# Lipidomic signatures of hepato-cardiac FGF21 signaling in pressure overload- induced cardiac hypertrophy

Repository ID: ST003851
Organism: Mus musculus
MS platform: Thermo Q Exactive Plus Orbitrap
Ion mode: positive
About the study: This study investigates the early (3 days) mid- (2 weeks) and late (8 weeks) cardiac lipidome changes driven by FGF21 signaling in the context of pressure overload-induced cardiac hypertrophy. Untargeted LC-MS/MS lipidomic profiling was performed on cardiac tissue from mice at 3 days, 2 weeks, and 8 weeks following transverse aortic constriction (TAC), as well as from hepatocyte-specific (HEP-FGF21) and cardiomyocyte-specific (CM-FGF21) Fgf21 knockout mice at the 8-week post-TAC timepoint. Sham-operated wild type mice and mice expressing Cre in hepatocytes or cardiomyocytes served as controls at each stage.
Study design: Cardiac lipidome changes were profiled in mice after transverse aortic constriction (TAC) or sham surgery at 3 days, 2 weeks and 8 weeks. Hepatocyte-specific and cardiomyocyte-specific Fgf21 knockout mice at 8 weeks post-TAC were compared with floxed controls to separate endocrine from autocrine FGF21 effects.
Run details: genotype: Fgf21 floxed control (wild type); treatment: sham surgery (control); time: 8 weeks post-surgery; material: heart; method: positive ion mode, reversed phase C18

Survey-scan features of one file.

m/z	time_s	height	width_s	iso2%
795.608	498	6.9e5	12	-
778.576	498	5.5e5	10	-
354.279	500	5.2e5	10	-
790.560	504	7.0e5	11	-
237.123	506	4.9e5	54	-
243.186	506	4.7e5	29	-
192.138	508	1.1e6	25	-
821.590	508	7.5e5	9	-
245.194	508	5.3e5	30	-
293.186	508	4.8e5	29	-
285.181	508	4.5e5	14	-
307.249	508	4.2e5	31	-
265.210	508	4.0e5	13	-
832.584	510	8.1e5	15	-
858.599	510	6.9e5	8	-
194.137	510	5.4e5	50	-
319.249	510	4.7e5	44	-
253.210	510	4.5e5	41	-
183.121	510	4.4e5	21	-
262.155	510	4.0e5	35	-
252.182	510	4.0e5	11	-
188.165	510	3.8e5	11	-
162.112	512	5.7e5	23	-
285.236	512	4.5e5	15	-
183.157	512	4.3e5	29	-
605.551	513	1.1e6	15	-
745.623	513	5.5e5	7	-
193.161	513	4.0e5	21	-
202.180	515	4.5e5	19	-
748.586	517	7.6e5	12	-
727.548	517	5.7e5	9	-
207.113	517	4.8e5	31	-
304.238	521	4.2e5	25	-
320.244	523	4.2e5	25	-
638.609	525	7.2e5	64	-
738.544	529	1.1e6	9	-
804.570	529	7.8e5	7	-
680.481	529	7.7e5	9	-
836.598	529	7.0e5	11	-
752.561	529	6.4e5	11	-
322.212	529	5.9e5	51	-
396.332	529	4.8e5	23	-
668.620	530	1.1e6	11	-
285.237	530	5.4e5	26	-
302.223	530	5.2e5	43	-
317.234	530	4.7e5	19	-
341.305	532	1.0e6	7	-
791.540	532	7.2e5	15	-
241.166	532	6.4e5	19	-
702.623	532	5.1e5	17	-
764.560	534	8.8e5	9	-
338.342	534	4.2e5	50	-
173.108	536	5.5e5	70	-
984.879	536	5.0e5	10	-
261.215	538	6.0e5	61	-
225.123	538	5.1e5	84	-
262.199	538	5.1e5	23	-
293.197	538	4.8e5	32	-
187.123	538	4.5e5	15	-
909.671	540	8.8e5	10	-
252.182	542	5.2e5	32	-
796.623	546	6.5e5	13	-
321.276	546	4.6e5	19	-
162.112	547	6.2e5	27	-
340.394	547	5.1e5	37	-
269.176	547	4.7e5	34	-
396.332	549	5.1e5	23	-
705.520	549	4.2e5	15	-
222.168	551	7.7e5	9	-
157.170	551	5.7e5	55	-
261.242	551	5.1e5	36	-
163.087	551	4.3e5	12	-
228.150	551	4.2e5	11	-
283.202	553	5.1e5	27	-
162.091	553	4.9e5	55	-
262.155	553	4.6e5	19	-
1098.977	557	5.3e5	9	-
208.153	557	4.5e5	23	-
770.572	559	1.2e6	11	-
392.293	559	1.1e6	9	-
508.283	559	1.1e6	7	-
526.294	559	8.0e5	7	-
817.723	559	6.3e5	13	-
209.184	559	5.0e5	70	-
983.877	563	7.4e5	45	-
800.724	563	5.5e5	9	-
243.186	563	5.3e5	19	-
241.166	563	5.0e5	17	-
253.222	564	6.6e5	301	-
293.245	564	5.6e5	171	-
321.254	564	5.1e5	26	-
307.213	564	4.8e5	9	-
279.181	564	4.7e5	19	-
770.608	566	6.1e5	11	-
921.671	568	7.2e5	9	-
190.159	570	7.2e5	110	-
152.126	570	4.9e5	30	-
282.218	574	5.5e5	28	-
617.467	574	4.1e5	10	-
159.113	576	4.2e5	9	-
162.112	578	5.6e5	30	-
261.242	578	5.1e5	58	-
245.194	578	5.0e5	19	-
256.191	580	5.0e5	9	-
228.134	580	4.0e5	11	-
213.124	581	5.8e5	102	-
285.237	581	5.6e5	70	-
157.097	581	4.1e5	23	-
253.210	583	5.0e5	55	-
239.158	583	4.8e5	17	-
162.113	585	6.4e5	19	-
163.087	585	4.8e5	32	-
396.332	585	4.6e5	22	-
254.150	585	4.2e5	20	-
180.158	585	4.0e5	15	-
782.571	587	7.4e5	13	-
863.636	587	6.2e5	11	-
307.249	587	5.2e5	47	-
187.123	587	4.8e5	38	-
321.276	589	4.8e5	23	-
285.181	589	4.5e5	32	-
796.623	593	9.3e5	13	-
770.607	595	9.6e5	17	-
236.187	595	8.9e5	136	-
223.155	597	5.9e5	47	-
331.249	597	5.4e5	27	-
265.210	598	4.7e5	15	-
319.249	600	5.2e5	32	-
320.281	600	4.9e5	25	-
307.202	600	4.7e5	32	-
822.638	602	5.4e5	13	-
778.555	602	5.2e5	10	-
241.166	602	5.0e5	41	-
774.542	604	1.2e6	10	-
252.182	604	5.3e5	56	-
162.103	604	4.3e5	13	-
162.112	606	8.0e5	27	-
617.467	606	6.0e5	10	-
290.186	606	5.9e5	128	-
304.238	606	5.7e5	71	-
262.155	606	5.7e5	127	-
283.202	606	5.5e5	184	-
178.086	606	4.9e5	60	-
262.203	606	4.5e5	22	-
285.334	608	6.0e5	208	-
173.108	608	5.9e5	223	-
202.180	608	5.2e5	42	-
202.119	608	4.7e5	19	-
283.238	608	4.5e5	15	-
293.186	610	5.3e5	60	-
243.186	610	4.7e5	58	-
307.213	610	4.5e5	41	-
320.245	612	5.4e5	152	-
239.158	613	4.8e5	13	-
155.154	615	6.1e5	318	-
152.126	615	4.5e5	15	-
772.623	619	1.2e6	22	-
281.222	619	5.8e5	60	-
256.191	623	5.1e5	34	-
228.150	623	5.0e5	66	-
159.113	625	4.3e5	19	-
784.584	627	7.1e5	11	-
340.394	629	5.6e5	41	-
224.187	629	5.0e5	9	-
162.112	630	6.2e5	43	-
163.087	630	4.7e5	30	-
760.587	630	3.8e5	11	-
282.218	634	5.5e5	36	-
295.260	634	4.8e5	7	-
843.660	636	8.1e5	11	-
307.202	636	5.3e5	43	-
236.212	636	4.6e5	13	-
239.158	636	4.1e5	13	-
758.571	638	6.8e5	11	-
850.633	638	5.4e5	11	-
293.186	638	4.9e5	30	-
180.158	638	4.3e5	23	-
188.165	638	4.1e5	13	-
749.546	640	4.1e5	11	-
807.636	643	5.5e5	8	-
223.156	643	4.8e5	17	-
152.126	645	4.7e5	41	-
331.249	645	4.0e5	11	-
230.186	647	4.6e5	71	-
222.168	651	8.1e5	22	-
661.494	655	4.9e5	96	-
233.129	655	4.8e5	45	-
170.137	655	4.7e5	36	-
279.182	655	4.3e5	49	-
239.158	656	4.5e5	22	-
162.112	660	6.5e5	39	-
201.139	660	6.4e5	233	-
307.213	660	5.2e5	48	-
241.166	660	4.8e5	50	-
236.212	660	4.4e5	32	-
880.622	660	4.2e5	11	-
187.123	662	5.5e5	69	-
171.113	664	4.8e5	170	-
705.520	664	4.4e5	41	-
283.238	666	5.1e5	56	-
